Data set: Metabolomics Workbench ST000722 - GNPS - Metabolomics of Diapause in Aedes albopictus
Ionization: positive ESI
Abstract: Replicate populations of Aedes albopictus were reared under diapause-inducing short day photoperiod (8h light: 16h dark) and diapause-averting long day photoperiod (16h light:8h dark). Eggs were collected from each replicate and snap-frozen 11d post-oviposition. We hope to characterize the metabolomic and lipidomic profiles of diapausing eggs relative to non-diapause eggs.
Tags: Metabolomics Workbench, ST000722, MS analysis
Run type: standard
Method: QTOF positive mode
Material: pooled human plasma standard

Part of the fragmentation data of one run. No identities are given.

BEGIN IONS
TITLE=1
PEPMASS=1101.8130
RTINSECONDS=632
1101.8159 100
881.7594 4
855.7193 5
447.1083 5
446.1203 5
445.1180 12
430.0847 8
429.0872 7
373.1002 4
372.1063 6
371.0984 17
357.0644 4
356.0677 6
355.0720 18
342.0362 3
341.0189 6
297.0882 5
281.0516 9
END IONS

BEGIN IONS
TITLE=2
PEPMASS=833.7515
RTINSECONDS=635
833.7537 100
816.7929 2
774.5870 2
774.5183 1
605.5406 2
604.5715 1
604.5222 1
579.5386 4
577.5161 46
560.5091 3
551.4999 47
549.4700 5
538.5305 2
535.4909 1
355.0744 3
313.2762 2
239.2330 2
184.0767 4
END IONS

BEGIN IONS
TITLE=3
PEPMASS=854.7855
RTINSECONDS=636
837.7749 3
609.5797 3
608.5663 6
607.5711 2
582.5437 5
581.5326 69
580.5262 100
579.5237 68
578.5191 24
577.5250 15
555.5168 29
554.5134 48
553.5093 38
552.5040 21
551.5050 16
549.4774 4
525.4951 5
524.4767 2
END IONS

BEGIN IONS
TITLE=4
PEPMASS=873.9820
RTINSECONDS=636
856.8631 11
856.7894 9
856.7472 46
603.5258 17
602.5417 9
602.5079 16
601.5237 35
600.5115 91
599.5179 14
599.4885 13
578.5185 23
577.5161 39
576.5029 100
575.5038 85
574.4974 37
573.4974 13
573.4720 12
261.2260 9
END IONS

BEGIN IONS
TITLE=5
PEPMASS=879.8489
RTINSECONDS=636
877.0048 3
862.7836 9
608.5593 2
607.5585 2
606.5439 65
605.5407 72
604.5372 38
603.5347 8
582.5408 10
581.5390 13
580.5278 83
579.5241 100
578.5205 69
577.5129 29
576.5039 9
575.5040 2
266.2557 2
265.2502 2
END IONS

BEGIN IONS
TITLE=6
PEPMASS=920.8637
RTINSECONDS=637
920.8556 100
903.8838 1
902.8943 1
860.7805 1
605.5484 1
604.5352 2
603.5217 1
578.5270 3
577.5212 2
88.1134 13
END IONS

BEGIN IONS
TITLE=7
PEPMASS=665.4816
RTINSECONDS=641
665.4815 5
648.6722 1
648.5649 4
647.6597 2
647.5637 2
630.5323 6
609.3924 6
553.3162 2
497.2900 1
441.2042 2
370.3582 28
369.3499 100
368.3620 1
367.3388 2
287.2755 1
247.2494 1
243.2124 3
233.2260 3
END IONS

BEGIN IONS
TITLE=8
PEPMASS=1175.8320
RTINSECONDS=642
1175.8342 100
1158.9583 3
878.7222 3
877.7043 3
605.5461 3
503.1043 2
446.1206 3
445.1178 7
430.0891 4
429.0852 7
372.1056 5
371.1022 14
356.0682 5
355.0713 14
341.0189 2
282.0563 3
281.0518 4
266.9965 3
END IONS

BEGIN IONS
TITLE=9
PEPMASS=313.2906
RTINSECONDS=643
313.2863 100
296.2149 9
295.2567 3
278.1963 5
257.2238 4
245.2293 3
239.0663 4
231.2103 5
217.1927 4
205.0842 22
203.1761 8
201.1617 6
163.1511 3
149.0228 78
147.1167 3
135.1201 3
133.1018 3
91.0549 59
END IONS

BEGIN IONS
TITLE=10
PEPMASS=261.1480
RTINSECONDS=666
244.1622 14
242.9767 64
226.1982 14
158.9929 12
152.1036 34
142.0363 82
139.9995 43
132.1376 21
98.9756 100
END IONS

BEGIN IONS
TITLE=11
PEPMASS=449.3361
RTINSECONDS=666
449.3367 100
171.1532 3
102.1257 3
59.0622 49
END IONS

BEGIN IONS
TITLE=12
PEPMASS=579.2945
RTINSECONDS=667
579.2919 21
301.1402 100
END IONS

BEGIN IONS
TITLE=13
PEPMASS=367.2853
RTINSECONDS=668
322.3084 2
280.0960 1
89.1162 35
88.1133 100
END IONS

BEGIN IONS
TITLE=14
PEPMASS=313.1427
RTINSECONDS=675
296.1952 7
239.0694 10
226.9900 3
205.0879 40
161.1333 7
149.0221 100
121.0277 11
93.0355 4
91.0552 71
END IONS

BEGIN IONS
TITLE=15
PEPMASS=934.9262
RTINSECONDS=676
931.8964 3
917.8517 3
689.6428 8
663.6273 7
661.6116 91
635.5958 100
633.5797 47
607.5656 3
605.5494 39
579.5339 2
577.5181 85
551.5009 2
549.4855 14
265.2520 1
END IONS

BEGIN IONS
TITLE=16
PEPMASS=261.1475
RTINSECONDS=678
242.9551 11
201.0691 19
201.0231 19
159.9991 34
158.9955 34
139.9975 48
99.9833 14
98.9742 100
END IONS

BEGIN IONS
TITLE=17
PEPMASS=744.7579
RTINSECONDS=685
744.7547 100
727.7280 56
727.5312 9
709.4938 2
615.5954 3
603.5600 3
603.5316 9
474.3222 3
464.5266 3
447.4911 31
433.4124 2
419.3884 4
298.2672 3
293.2392 3
279.2260 3
195.2083 2
184.0713 14
111.1158 2
END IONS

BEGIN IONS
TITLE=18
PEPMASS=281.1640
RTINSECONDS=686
281.1644 23
207.0930 21
206.0902 9
205.0874 4
151.0279 100
150.0265 73
149.0223 48
123.0332 2
122.0299 2
121.0268 4
93.0331 2
END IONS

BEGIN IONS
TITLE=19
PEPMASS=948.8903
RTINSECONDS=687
948.8859 100
931.8540 1
703.6497 2
691.6569 1
689.6304 1
677.6473 1
675.6277 11
663.6238 1
661.6077 1
651.6081 13
650.6089 2
649.5952 32
647.5953 3
605.5435 1
591.5301 2
577.5180 7
549.4752 1
369.3541 4
END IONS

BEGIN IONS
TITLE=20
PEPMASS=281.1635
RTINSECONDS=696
281.1646 29
207.0906 21
206.0897 9
205.0842 4
151.0287 100
150.0265 80
149.0232 54
123.0341 3
122.0323 3
121.0285 3
93.0356 1
65.0427 1
END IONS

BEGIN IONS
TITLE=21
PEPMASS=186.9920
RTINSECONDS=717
186.9925 100
169.9653 62
169.1346 6
169.0850 14
145.9666 9
145.0922 5
128.9552 7
127.9522 25
127.0732 5
109.1060 4
104.9923 90
88.1132 6
88.0225 4
85.9466 4
81.0683 8
70.0672 7
67.0529 5
54.9450 14
END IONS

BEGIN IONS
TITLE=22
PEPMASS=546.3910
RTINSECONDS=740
546.3974 100
529.3695 26
511.4031 1
487.2848 1
403.2308 5
335.2577 1
291.2296 4
273.2134 1
247.2054 2
229.0778 1
209.1200 1
177.1125 2
165.0885 1
133.0859 2
121.0659 1
89.0613 1
88.1131 1
END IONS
